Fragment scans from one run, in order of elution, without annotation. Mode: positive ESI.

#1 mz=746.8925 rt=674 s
        mz     I(rel)
---------------------
  117.0954      100.0
  175.1373       79.1
  446.2866       64.6
  447.2939       96.0
  467.3115       62.7
  475.3108       69.5
  533.3508       70.0
  621.4190       66.7
  679.4638       62.9
  737.5029       66.9

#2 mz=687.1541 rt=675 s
        mz     I(rel)
---------------------
  389.2540       71.1
  409.2695       83.5
  438.2914       83.6
  447.2948      100.0
  467.3112       80.0
  496.3336       72.4
  505.3363       78.2
  563.3787       74.6
  621.4200       90.9
  679.4622       98.0

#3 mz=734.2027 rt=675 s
        mz     I(rel)
---------------------
  117.0953      100.0
  175.1375       86.4
  389.2539       67.7
  409.2706       62.4
  424.2774       68.2
  447.2967       71.1
  453.2978       62.9
  482.3180       82.5
  686.8069       72.9
  687.1402       73.7

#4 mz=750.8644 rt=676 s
        mz     I(rel)
---------------------
  117.0959       91.4
  409.2696       77.7
  417.2671       78.7
  438.2906       74.5
  447.2946      100.0
  475.3091       85.8
  496.3355       79.1
  504.3305       72.9
  505.3345       77.7
  621.4196       74.0

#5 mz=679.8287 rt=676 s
        mz     I(rel)
---------------------
  117.0955       74.3
  175.1376       61.3
  389.2535       69.5
  409.2687       53.4
  438.2914       52.0
  447.2944      100.0
  467.3124       57.2
  505.3385       85.6
  563.3786       82.6
  621.4202       73.4

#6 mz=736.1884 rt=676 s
        mz     I(rel)
---------------------
  117.0957       98.7
  409.2692       71.9
  424.2762      100.0
  438.2903       79.8
  453.2962       90.9
  467.3145       86.9
  482.3160       97.8
  496.3319       79.0
  511.3381       83.5
  687.1420       74.7

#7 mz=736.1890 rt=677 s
        mz     I(rel)
---------------------
  117.0949      100.0
  409.2682       78.8
  424.2740       75.8
  438.2890       66.6
  447.2936       82.4
  453.2962       64.5
  467.3112       66.2
  482.3153       85.0
  511.3375       82.5
  679.4612       71.3

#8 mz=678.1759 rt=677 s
        mz     I(rel)
---------------------
  117.0957       46.6
  409.2693       52.7
  438.2917       51.9
  447.2943       59.5
  467.3109       33.8
  505.3356       37.2
  621.4213       31.9
  674.7035      100.0
  674.9511       97.0
  675.2025       62.2

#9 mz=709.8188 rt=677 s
        mz     I(rel)
---------------------
  686.8040      100.0
  687.1387       99.0
  687.4736       69.3
  687.8099       40.1
  688.1390       13.6
  706.1497       29.9
  706.4867       44.4
  706.8201       40.9
  707.1529       15.5
  707.4763       12.5

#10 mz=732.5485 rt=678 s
        mz     I(rel)
---------------------
  117.0958       81.0
  424.2745       79.8
  438.2893      100.0
  447.2949       77.6
  453.2946       98.1
  482.3163       83.1
  505.3362       73.1
  511.3382       68.7
  679.4597       72.5
  709.4733       70.1

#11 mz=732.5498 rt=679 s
        mz     I(rel)
---------------------
  117.0951      100.0
  409.2696       78.1
  419.2632       77.8
  424.2744       80.1
  447.2949       75.1
  453.2950       78.0
  467.3114       81.2
  482.3168       82.1
  679.4612       79.7
  709.4703       70.3

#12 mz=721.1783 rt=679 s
        mz     I(rel)
---------------------
  117.0956       78.9
  175.1371      100.0
  389.2541       84.9
  409.2694       88.8
  431.2832       80.9
  438.2907       76.8
  460.3034       75.4
  467.3112       68.1
  489.3230       90.0
  679.4597       75.9

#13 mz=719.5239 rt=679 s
        mz     I(rel)
---------------------
  117.0951       99.2
  175.1362       86.0
  433.2783       80.6
  438.2922      100.0
  447.2948       94.5
  505.3371       79.3
  563.3784       80.8
  679.4605       83.8
  716.1583       80.6
  716.4934       94.4

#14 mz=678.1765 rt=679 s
        mz     I(rel)
---------------------
  117.0952       33.1
  409.2682       30.1
  438.2923       37.1
  447.2925       32.7
  467.3131       30.6
  505.3363       30.5
  674.7007       90.2
  674.9528      100.0
  675.2018       68.1
  675.4539       34.2

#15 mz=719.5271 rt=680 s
        mz     I(rel)
---------------------
  117.0966      100.0
  175.1372       75.6
  389.2509       67.4
  431.2826       65.7
  447.2952       85.4
  489.3249       80.1
  505.3397       76.4
  549.3599       66.3
  679.4615       75.3
  716.4913       70.4

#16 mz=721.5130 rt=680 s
        mz     I(rel)
---------------------
  117.0962       89.1
  402.2628       76.8
  409.2698       75.1
  431.2826       94.6
  438.2910       96.6
  447.2953      100.0
  460.3054       77.2
  467.3127       82.8
  489.3242       72.4
  496.3326       76.7

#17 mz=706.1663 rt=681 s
        mz     I(rel)
---------------------
  438.2907       32.1
  447.2951       28.0
  467.3148       27.9
  621.4191       28.4
  686.8080      100.0
  687.1418       87.4
  687.4767       62.9
  687.8063       27.3
  703.2282       37.6
  703.4785       37.4

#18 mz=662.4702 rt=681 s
        mz     I(rel)
---------------------
  175.1382       55.0
  388.2487       60.4
  446.2861       87.0
  468.3051       55.4
  533.3513       52.0
  547.3680       52.6
  548.3537       58.0
  659.6861       54.6
  659.9402      100.0
  660.1893       69.6

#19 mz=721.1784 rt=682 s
        mz     I(rel)
---------------------
  117.0956       75.6
  402.2623       86.6
  409.2702       88.0
  431.2826       74.8
  447.2938       83.9
  460.3037      100.0
  467.3119       86.3
  489.3224       78.4
  496.3332       76.7
  621.4188       77.8

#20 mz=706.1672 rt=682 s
        mz     I(rel)
---------------------
  389.2529       44.1
  409.2697       47.2
  438.2906       52.2
  447.2944       49.0
  467.3098       47.8
  505.3349       46.2
  679.4589       44.4
  686.8056      100.0
  687.1399       88.6
  687.4727       59.2

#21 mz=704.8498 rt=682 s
        mz     I(rel)
---------------------
  438.2894       31.6
  447.2943       39.3
  467.3122       28.9
  686.8054       46.6
  687.1420       38.2
  701.4800       64.1
  701.8140      100.0
  702.1495       59.3
  702.4837       31.6
  703.2275       36.7

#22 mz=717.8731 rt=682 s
        mz     I(rel)
---------------------
  117.0954       94.5
  389.2518       85.3
  402.2597       83.5
  433.2791       87.3
  438.2897       93.9
  447.2954      100.0
  460.3022       90.8
  467.3113       86.8
  496.3322       82.9
  505.3338       82.8

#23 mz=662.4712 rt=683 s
        mz     I(rel)
---------------------
   87.0490       64.5
  117.0975       78.2
  133.0904      100.0
  175.1373       72.9
  177.1155       65.6
  226.9538       69.3
  388.2454       71.5
  490.3119       68.6
  613.4123       64.3
  660.1890       79.8

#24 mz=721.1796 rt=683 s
        mz     I(rel)
---------------------
  117.0959       75.4
  402.2622       71.5
  409.2704       91.0
  431.2809      100.0
  438.2912       80.4
  447.2952       86.0
  460.3051       71.7
  467.3114       82.7
  489.3240       88.9
  621.4196       72.1

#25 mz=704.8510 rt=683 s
        mz     I(rel)
---------------------
  389.2547       60.3
  409.2705       59.8
  447.2946       77.9
  467.3122       63.2
  505.3368       67.8
  621.4197       60.2
  679.4579       65.1
  701.4788       63.5
  701.8146      100.0
  702.1520       58.5

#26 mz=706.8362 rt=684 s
        mz     I(rel)
---------------------
  380.2499       65.5
  409.2690       82.2
  438.2907       96.7
  447.2934       82.8
  467.3107      100.0
  505.3374       68.7
  563.3766       67.1
  621.4199       72.5
  679.4624       77.0
  687.1390       72.1

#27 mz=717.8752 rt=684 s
        mz     I(rel)
---------------------
  117.0954       79.2
  175.1376       71.8
  431.2824       78.1
  433.2801       78.5
  438.2905      100.0
  447.2941       89.0
  460.3040       72.5
  467.3090       70.9
  489.3232       77.4
  679.4637       75.6

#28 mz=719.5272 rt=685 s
        mz     I(rel)
---------------------
  117.0953      100.0
  409.2692       61.6
  431.2799       60.3
  433.2785       61.8
  447.2932       67.5
  460.3033       65.2
  467.3107       71.5
  505.3373       61.4
  563.3775       63.4
  621.4190       61.9

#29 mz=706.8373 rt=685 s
        mz     I(rel)
---------------------
  389.2533       64.7
  409.2699       79.6
  438.2910       98.9
  447.2949       86.1
  467.3113      100.0
  496.3329       69.4
  505.3367       60.6
  563.3777       58.4
  621.4184       63.6
  679.4604       75.1

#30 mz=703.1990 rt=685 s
        mz     I(rel)
---------------------
  389.2540       73.1
  409.2696      100.0
  438.2903       98.7
  447.2944       98.4
  467.3106       97.3
  496.3329       85.3
  505.3344       82.7
  525.3531       72.6
  621.4192       84.6
  679.4613       97.2

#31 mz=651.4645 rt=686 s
        mz     I(rel)
---------------------
  175.1382       86.5
  388.2422       94.8
  446.2845       82.5
  475.3138       73.9
  504.3312       73.0
  540.3549       88.1
  635.4214       73.9
  648.4389       82.2
  648.9261       85.9
  649.4370      100.0

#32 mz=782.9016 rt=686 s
        mz     I(rel)
---------------------
  115.0805       50.4
  117.0964       78.3
  157.1268       72.4
  175.1371      100.0
  233.1778       50.9
  468.3037       76.2
  505.3366       64.8
  621.4245       61.1
  679.4628       54.4
  737.5015       68.7

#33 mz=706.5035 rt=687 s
        mz     I(rel)
---------------------
  389.2527       74.1
  409.2682       82.7
  438.2899       92.3
  447.2937      100.0
  467.3112       92.9
  496.3311       76.2
  505.3364       76.0
  563.3776       75.8
  621.4178       77.7
  679.4614       76.8

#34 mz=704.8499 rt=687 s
        mz     I(rel)
---------------------
  389.2523       70.9
  409.2695       75.5
  438.2899       86.4
  447.2941      100.0
  467.3107       89.5
  496.3318       66.7
  505.3346       86.1
  563.3768       73.6
  621.4172       85.1
  679.4604       89.5

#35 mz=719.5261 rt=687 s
        mz     I(rel)
---------------------
  117.0954      100.0
  431.2820       75.8
  433.2780       68.7
  447.2931       87.2
  460.3022       68.8
  467.3114       68.0
  489.3227       72.5
  505.3329       72.5
  621.4185       69.6
  679.4591       67.1

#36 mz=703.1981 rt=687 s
        mz     I(rel)
---------------------
  380.2480       69.5
  409.2686       89.9
  438.2889       95.7
  447.2936      100.0
  467.3100       95.0
  496.3319       90.6
  505.3363       86.6
  563.3771       79.2
  621.4184       87.2
  679.4604       99.2

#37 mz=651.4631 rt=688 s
        mz     I(rel)
---------------------
   81.0347       66.6
  117.0943       75.2
  475.3098       61.9
  482.3165       66.9
  489.3229       79.9
  496.3287       74.3
  496.8365       70.3
  584.3925       76.5
  648.4337       99.4
  649.4189      100.0

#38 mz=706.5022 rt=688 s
        mz     I(rel)
---------------------
  389.2525       81.1
  409.2692       93.2
  438.2900       99.5
  447.2938       94.3
  467.3111      100.0
  496.3307       91.5
  505.3359       84.3
  563.3771       75.8
  621.4193       78.7
  679.4604       93.1

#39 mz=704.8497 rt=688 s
        mz     I(rel)
---------------------
  389.2534       69.1
  409.2688       76.9
  438.2896       74.3
  447.2932      100.0
  467.3093       84.4
  496.3326       66.0
  505.3351       94.9
  563.3768       75.3
  621.4185       82.8
  679.4594       84.4

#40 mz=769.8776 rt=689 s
        mz     I(rel)
---------------------
  117.0950       91.4
  175.1363       80.6
  438.2896       99.3
  446.2877      100.0
  447.2918       86.1
  475.3089       94.1
  496.3349       80.7
  621.4189       96.7
  720.8297       90.1
  721.1602       94.0

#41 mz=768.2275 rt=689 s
        mz     I(rel)
---------------------
  117.0953       99.9
  175.1363      100.0
  233.1793       64.3
  447.2914       59.8
  475.3092       66.5
  504.3316       62.6
  563.3766       65.7
  621.4193       60.3
  721.1625       70.5
  737.5031       60.2

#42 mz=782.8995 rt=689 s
        mz     I(rel)
---------------------
  117.0947      100.0
  175.1363       68.7
  438.2884       47.3
  439.2784       46.9
  447.2973       56.4
  467.3076       57.6
  497.3222       50.0
  526.3438       52.0
  555.3622       46.3
  737.5027       52.0

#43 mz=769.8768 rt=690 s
        mz     I(rel)
---------------------
  117.0955      100.0
  175.1367       63.4
  409.2690       76.9
  446.2853       80.3
  467.3097       64.9
  475.3069       70.3
  496.3304       62.9
  504.3269       61.9
  591.3961       65.0
  721.1601       76.7

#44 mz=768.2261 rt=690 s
        mz     I(rel)
---------------------
  117.0949      100.0
  175.1357       72.9
  389.2505       57.8
  409.2689       56.9
  438.2916       56.8
  447.2930       57.3
  467.3071       58.0
  475.3058       60.6
  504.3311       64.3
  679.4542       64.4

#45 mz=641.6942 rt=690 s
        mz     I(rel)
---------------------
   99.0865       84.5
  117.0961      100.0
  431.2742       88.2
  446.2840       84.1
  453.2959       89.8
  475.3037       85.8
  482.3112       92.3
  489.3169       83.7
  490.3120       85.0
  598.3943       90.6

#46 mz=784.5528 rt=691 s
        mz     I(rel)
---------------------
  117.0950       93.5
  175.1366       76.9
  409.2653       88.5
  438.2877       83.6
  439.2851       94.6
  447.2921       96.5
  467.3083       90.1
  468.3009      100.0
  505.3345       77.1
  526.3411       75.8

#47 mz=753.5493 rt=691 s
        mz     I(rel)
---------------------
  117.0955       63.7
  175.1362       42.9
  438.2888       44.1
  453.2954       39.5
  482.3197       46.7
  496.3308       46.2
  706.1519       83.1
  706.4851      100.0
  706.8195       47.6
  750.5104       75.3

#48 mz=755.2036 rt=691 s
        mz     I(rel)
---------------------
  117.0957       64.4
  395.2547       51.5
  424.2753       51.1
  438.2909       55.9
  482.3158       48.9
  511.3402       56.2
  540.3604       48.7
  706.1526       75.8
  706.4858      100.0
  706.8222       79.5

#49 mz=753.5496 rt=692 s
        mz     I(rel)
---------------------
  117.0955       69.9
  175.1357       53.3
  424.2766       47.3
  453.2923       59.3
  467.3105       44.6
  482.3128       45.5
  511.3382       45.2
  706.1558       95.5
  706.4879      100.0
  706.8231       57.7

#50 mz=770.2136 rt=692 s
        mz     I(rel)
---------------------
  117.0959      100.0
  409.2713       73.2
  417.2682       73.4
  438.2890       77.2
  446.2879       74.1
  447.2939       73.2
  475.3086       86.4
  505.3365       83.0
  533.3511       73.7
  679.4597       65.1

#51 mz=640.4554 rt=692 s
        mz     I(rel)
---------------------
  389.2516       76.9
  402.2636       70.3
  438.7838       65.9
  467.3128      100.0
  467.8165       68.2
  496.3392       96.0
  511.3466       65.9
  525.3556       72.3
  554.3750       63.9
  621.4218       67.6

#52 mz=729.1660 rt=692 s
        mz     I(rel)
---------------------
  706.1537       95.3
  706.4869      100.0
  706.8221       69.4
  707.1564       30.5
  707.4877       12.5
  707.8228        4.9
  725.4991       16.9
  725.8345       22.5
  726.1677       14.9
  726.5013        8.9

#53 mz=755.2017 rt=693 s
        mz     I(rel)
---------------------
  117.0956       79.9
  409.2712       68.3
  424.2754       73.8
  438.2909       76.0
  447.2956       63.9
  482.3160       83.6
  496.3342       67.0
  706.1548       97.0
  706.4918      100.0
  706.8234       62.0

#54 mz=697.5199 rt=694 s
        mz     I(rel)
---------------------
  117.0959      100.0
  175.1371       61.2
  389.2553       69.6
  409.2686       72.7
  438.2930       89.3
  447.2935       98.7
  467.3132       82.5
  505.3385       89.0
  621.4197       53.5
  679.4609       69.1

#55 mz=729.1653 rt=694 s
        mz     I(rel)
---------------------
  706.1541       92.9
  706.4889      100.0
  706.8204       58.8
  707.1583       36.9
  707.4941       12.0
  725.4971       26.0
  725.8333       38.5
  726.1727       29.3
  726.5040       14.6
  726.8360        7.2

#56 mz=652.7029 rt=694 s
        mz     I(rel)
---------------------
  393.2119       59.2
  409.2740       58.5
  438.2927       74.7
  467.3145      100.0
  467.8113       58.5
  496.3363       84.3
  525.3502       46.4
  554.3730       72.2
  583.3946       49.9
  649.4212       53.6

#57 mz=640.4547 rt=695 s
        mz     I(rel)
---------------------
  117.0956       86.1
  133.0907       66.3
  438.2877       92.3
  467.3116       87.6
  496.3322       90.8
  505.3336       80.6
  525.3548      100.0
  563.3593       76.2
  576.3887       60.5
  583.8975       68.2

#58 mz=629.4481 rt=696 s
        mz     I(rel)
---------------------
  363.2021       46.4
  409.2700       83.4
  431.2850       58.2
  438.2935       58.4
  447.2940       57.1
  489.3266       49.1
  496.3337      100.0
  518.3513       61.4
  525.3600       49.9
  577.3773       52.0

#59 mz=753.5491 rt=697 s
        mz     I(rel)
---------------------
  117.0959       81.9
  175.1370       80.6
  424.2758       78.5
  447.2946       75.0
  453.2979      100.0
  482.3155       82.2
  496.3322       85.1
  511.3368       76.8
  621.4156       80.1
  706.4891       88.8

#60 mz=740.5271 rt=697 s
        mz     I(rel)
---------------------
  117.0962       83.3
  409.2713      100.0
  438.2908       86.5
  447.2943       76.5
  460.3051       77.6
  467.3140       90.7
  489.3248       88.6
  518.3471       92.0
  621.4207       77.1
  737.5045       86.0

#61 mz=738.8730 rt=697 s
        mz     I(rel)
---------------------
  117.0954       82.9
  431.2827       89.6
  447.2960      100.0
  460.3062       72.9
  467.3116       77.5
  489.3224       86.1
  496.3349       88.4
  505.3403       91.1
  621.4210       80.1
  735.5049       81.7

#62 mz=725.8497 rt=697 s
        mz     I(rel)
---------------------
  389.2530       14.2
  409.2694       17.5
  438.2903       21.3
  467.3134       19.5
  525.3519       14.7
  679.4634       14.9
  706.1541       85.9
  706.4886      100.0
  706.8237       58.6
  707.1535       30.7

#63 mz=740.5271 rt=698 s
        mz     I(rel)
---------------------
  117.0958       77.4
  431.2816       85.1
  438.2921       75.7
  447.2955       84.3
  460.3044       94.7
  467.3106      100.0
  489.3215       79.0
  505.3366       71.8
  518.3439       88.0
  737.4984       87.8

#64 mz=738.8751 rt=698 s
        mz     I(rel)
---------------------
  117.0951      100.0
  175.1368       97.3
  431.2815       97.8
  438.2908       80.8
  447.2937       86.4
  467.3101       82.6
  489.3240       76.5
  496.3308       69.9
  621.4208       74.2
  723.4878       81.3

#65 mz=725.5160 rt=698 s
        mz     I(rel)
---------------------
  409.2694       28.2
  438.2911       45.3
  447.2918       33.5
  467.3120       32.9
  496.3306       29.7
  679.4607       29.5
  706.1529      100.0
  706.4870       97.8
  706.8176       66.6
  707.1554       31.2

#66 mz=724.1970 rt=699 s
        mz     I(rel)
---------------------
  409.2693       22.8
  438.2901       22.0
  447.2940       25.2
  467.3116       23.4
  706.1529       53.5
  706.4876       46.7
  720.8285       67.2
  721.1625      100.0
  721.4939       58.3
  721.8316       36.4

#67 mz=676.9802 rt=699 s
        mz     I(rel)
---------------------
  117.0960       92.0
  133.0909       90.1
  175.1364       82.3
  409.2633       87.4
  438.2887       81.5
  475.3070       94.9
  490.3128       92.8
  526.3452       86.2
  555.3618       88.1
  674.7015      100.0

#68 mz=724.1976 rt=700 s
        mz     I(rel)
---------------------
  438.2906       38.2
  447.2953       36.0
  467.3119       35.1
  505.3353       32.6
  679.4620       40.6
  706.1509       56.2
  706.4863       53.8
  720.8253       64.7
  721.1640      100.0
  721.4962       66.6

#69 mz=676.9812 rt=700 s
        mz     I(rel)
---------------------
  117.0952       97.5
  410.2602       60.7
  438.2948       63.5
  467.3091       58.6
  482.3125       53.5
  497.3220       54.1
  554.3668       61.3
  562.3710       64.8
  563.3768       67.8
  674.4476      100.0

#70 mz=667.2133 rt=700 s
        mz     I(rel)
---------------------
  226.9551       78.7
  409.2668       77.1
  438.2921       78.7
  439.2812       80.2
  446.2845       74.1
  475.3128       96.2
  504.3279       85.8
  533.3484      100.0
  591.3965       71.8
  663.9485       74.6

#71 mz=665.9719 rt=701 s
        mz     I(rel)
---------------------
  175.1371       78.8
  226.9532      100.0
  417.2695       68.7
  438.2896       79.7
  446.2864       69.6
  447.2961       64.6
  475.3068       67.6
  663.4401       98.4
  663.6899       84.4
  663.9376       82.0

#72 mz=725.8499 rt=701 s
        mz     I(rel)
---------------------
  380.2495       77.8
  409.2696       96.4
  438.2878       96.6
  447.2957       79.2
  467.3112      100.0
  496.3314       90.5
  505.3355       75.7
  679.4597       75.3
  706.1531       74.2
  706.4847       76.2

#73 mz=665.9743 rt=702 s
        mz     I(rel)
---------------------
  117.0956      100.0
  226.9541       86.1
  417.2693       72.3
  475.3048       70.3
  533.3439       56.9
  591.3914       57.3
  663.4348       64.7
  663.6875       56.5
  663.9417       56.9
  664.4379       59.1

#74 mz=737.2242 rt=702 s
        mz     I(rel)
---------------------
  431.2801       77.4
  433.2789       80.4
  438.2906      100.0
  447.2925       76.1
  460.3019       91.3
  467.3085       82.0
  489.3218       83.9
  496.3307       79.8
  621.4212       79.9
  723.4858       87.0

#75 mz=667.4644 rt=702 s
        mz     I(rel)
---------------------
  133.0898       62.4
  226.9534       74.0
  388.2398       66.5
  468.2986       77.5
  475.3107       73.2
  512.3259       60.5
  525.3534       62.5
  526.3495       62.4
  533.3452       78.7
  665.9567      100.0

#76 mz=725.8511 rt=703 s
        mz     I(rel)
---------------------
  389.2512       66.5
  409.2682       74.0
  438.2909       99.3
  447.2923       75.3
  467.3106      100.0
  496.3316       83.7
  505.3336       64.0
  563.3770       57.5
  621.4180       58.4
  679.4608       68.8

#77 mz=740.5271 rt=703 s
        mz     I(rel)
---------------------
  117.0951       80.4
  409.2692       82.8
  431.2790       98.2
  438.2882       72.5
  447.2939       83.5
  460.3037      100.0
  467.3102       82.9
  489.3203       79.9
  496.3310       69.9
  737.4983       78.0

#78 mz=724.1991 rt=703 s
        mz     I(rel)
---------------------
  117.0958       70.3
  409.2690       81.7
  438.2917       87.8
  447.2936      100.0
  467.3116       84.8
  496.3318       73.8
  505.3347       76.5
  525.3512       59.9
  621.4171       71.8
  679.4603       87.8

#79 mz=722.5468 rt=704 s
        mz     I(rel)
---------------------
  117.0952       67.3
  389.2516       70.7
  409.2698       89.2
  438.2894      100.0
  447.2950       77.0
  467.3119       89.4
  496.3313       79.8
  525.3495       76.9
  563.3761       66.9
  679.4602       80.2

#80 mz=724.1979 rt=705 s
        mz     I(rel)
---------------------
  389.2512       71.0
  409.2687       82.3
  438.2911      100.0
  447.2952       90.3
  467.3120       92.9
  496.3317       79.6
  505.3358       64.3
  525.3530       80.2
  621.4190       72.5
  679.4612       87.9

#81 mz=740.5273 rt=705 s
        mz     I(rel)
---------------------
  402.2598       64.5
  409.2682       69.8
  431.2812       76.2
  438.2906       66.9
  460.3044       94.9
  467.3099       73.4
  489.3224      100.0
  496.3331       64.9
  723.4866       59.5
  737.5022       67.3

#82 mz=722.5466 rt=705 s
        mz     I(rel)
---------------------
  409.2694       71.4
  438.2893      100.0
  447.2942       79.0
  467.3110       97.8
  496.3322       73.7
  505.3360       65.7
  525.3527       61.8
  563.3785       67.2
  621.4186       62.6
  679.4604       63.7

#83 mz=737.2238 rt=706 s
        mz     I(rel)
---------------------
  409.2701       90.2
  431.2832       88.2
  433.2786       81.8
  438.2892       92.9
  447.2947       79.9
  460.3028       98.6
  467.3128       91.3
  489.3263      100.0
  496.3335       75.4
  547.3655       73.6

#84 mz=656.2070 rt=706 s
        mz     I(rel)
---------------------
  395.2508       97.9
  424.2751       83.7
  438.2908       97.9
  461.2979       68.1
  467.3124       80.7
  511.3349       86.5
  518.3473       69.9
  548.3518      100.0
  570.3759       74.2
  598.3992       74.5

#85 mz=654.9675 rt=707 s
        mz     I(rel)
---------------------
  226.9539       52.3
  403.2552       48.1
  424.2672       50.7
  460.3073       63.1
  489.3210       54.7
  511.3348       50.5
  540.3594       62.2
  577.3860       50.9
  652.4353      100.0
  652.6832       59.9

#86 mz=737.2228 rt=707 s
        mz     I(rel)
---------------------
  117.0953       63.0
  389.2530       62.7
  409.2682       66.0
  431.2807       83.9
  438.2891       83.6
  447.2933       64.6
  460.3043      100.0
  467.3095       82.7
  489.3210       81.5
  665.4461       72.2

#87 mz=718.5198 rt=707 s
        mz     I(rel)
---------------------
  117.0951       82.2
  389.2531       71.0
  409.2684       77.0
  438.2899       80.0
  447.2941      100.0
  467.3111       87.1
  496.3321       78.9
  505.3355       76.9
  563.3773       72.9
  621.4206       81.4

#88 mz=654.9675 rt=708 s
        mz     I(rel)
---------------------
  117.0943       87.6
  133.0892      100.0
  226.9575       83.7
  431.2841       90.1
  432.2703       87.3
  447.2838       99.3
  453.2975       85.1
  496.3282       89.4
  651.4269       89.7
  652.6873       95.0

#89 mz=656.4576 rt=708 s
        mz     I(rel)
---------------------
  133.0885       81.9
  431.2845       82.9
  438.2855       79.8
  453.3013       92.3
  496.3312       73.9
  497.3186       83.8
  511.3391       98.3
  518.3423       73.9
  525.3486      100.0
  569.3813       76.1

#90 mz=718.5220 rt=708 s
        mz     I(rel)
---------------------
  117.0949       75.6
  389.2518       66.7
  409.2674       75.4
  438.2891       86.9
  447.2929      100.0
  467.3100       77.9
  496.3299       63.2
  505.3335       85.3
  621.4159       74.6
  679.4597       68.6

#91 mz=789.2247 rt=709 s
        mz     I(rel)
---------------------
  117.0950      100.0
  175.1362       90.8
  409.2648       75.5
  417.2669       73.6
  447.2939       78.5
  504.3262       89.4
  505.3340       78.7
  562.3682       71.0
  725.8393       90.7
  740.5080       74.4

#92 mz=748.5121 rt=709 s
        mz     I(rel)
---------------------
  725.4978       89.2
  725.8330      100.0
  726.1657       70.7
  726.5007       36.3
  726.8337       18.4
  727.1688        8.1
  744.8371       13.9
  745.1791       22.0
  745.5081       14.2
  745.8449        7.9

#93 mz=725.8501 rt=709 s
        mz     I(rel)
---------------------
  380.2492       62.3
  409.2696       84.4
  438.2904       98.6
  447.2955       81.8
  467.3114      100.0
  496.3330       82.9
  505.3358       64.7
  525.3538       60.3
  621.4194       64.6
  679.4622       72.5

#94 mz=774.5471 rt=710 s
        mz     I(rel)
---------------------
  117.0949       35.8
  175.1373       35.0
  389.2517       32.2
  453.2968       37.6
  467.3140       34.8
  482.3151       34.5
  725.5004       85.9
  725.8337      100.0
  726.1710       78.6
  767.5147       34.4

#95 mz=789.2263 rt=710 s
        mz     I(rel)
---------------------
   99.0853       69.2
  117.0956       91.2
  446.2915      100.0
  447.2945       85.8
  467.3134       70.6
  475.3080       78.3
  504.3301       66.9
  505.3316       65.2
  591.3907       65.6
  725.8326       82.4

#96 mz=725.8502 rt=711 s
        mz     I(rel)
---------------------
  389.2543       60.7
  409.2710       85.5
  438.2917       96.6
  447.2966       88.2
  467.3131      100.0
  496.3341       86.6
  505.3377       64.4
  525.3542       68.1
  621.4208       65.7
  679.4626       73.5

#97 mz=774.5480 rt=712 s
        mz     I(rel)
---------------------
  117.0967       39.5
  409.2710       35.2
  438.2955       39.7
  453.2986       56.0
  482.3158       40.2
  511.3394       35.9
  540.3658       39.9
  725.5029       91.0
  725.8372      100.0
  726.1725       56.5

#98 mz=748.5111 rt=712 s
        mz     I(rel)
---------------------
  725.5018       84.7
  725.8365      100.0
  726.1722       73.4
  726.5063       37.5
  726.8420       12.6
  744.8474       29.4
  745.1825       44.3
  745.5170       30.3
  745.8511       12.6
  746.1872        6.7

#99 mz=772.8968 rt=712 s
        mz     I(rel)
---------------------
  117.0954       38.3
  419.2649       35.3
  467.3118       49.1
  482.3201       33.8
  505.3394       35.1
  511.3407       36.8
  725.4996       75.1
  725.8360      100.0
  726.1708       63.2
  726.5045       48.0

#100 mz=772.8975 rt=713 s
        mz     I(rel)
---------------------
  117.0950       63.2
  157.1273       51.1
  175.1360       48.9
  395.2522       46.2
  467.3131       68.6
  477.3043       43.8
  621.4173       46.5
  725.4959       90.9
  725.8317      100.0
  726.1690       53.5

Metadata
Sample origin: Mus musculus
MS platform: impact
Infection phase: post
Latitude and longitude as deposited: 32.84 N, 117.26 W
Extract: 50% methanol
Method: LC-MS C18 positive ESI, maXis Impact
Health: healthy
Material: feces
Treatment: uninfected control
Time: day 21 post-infection
Repository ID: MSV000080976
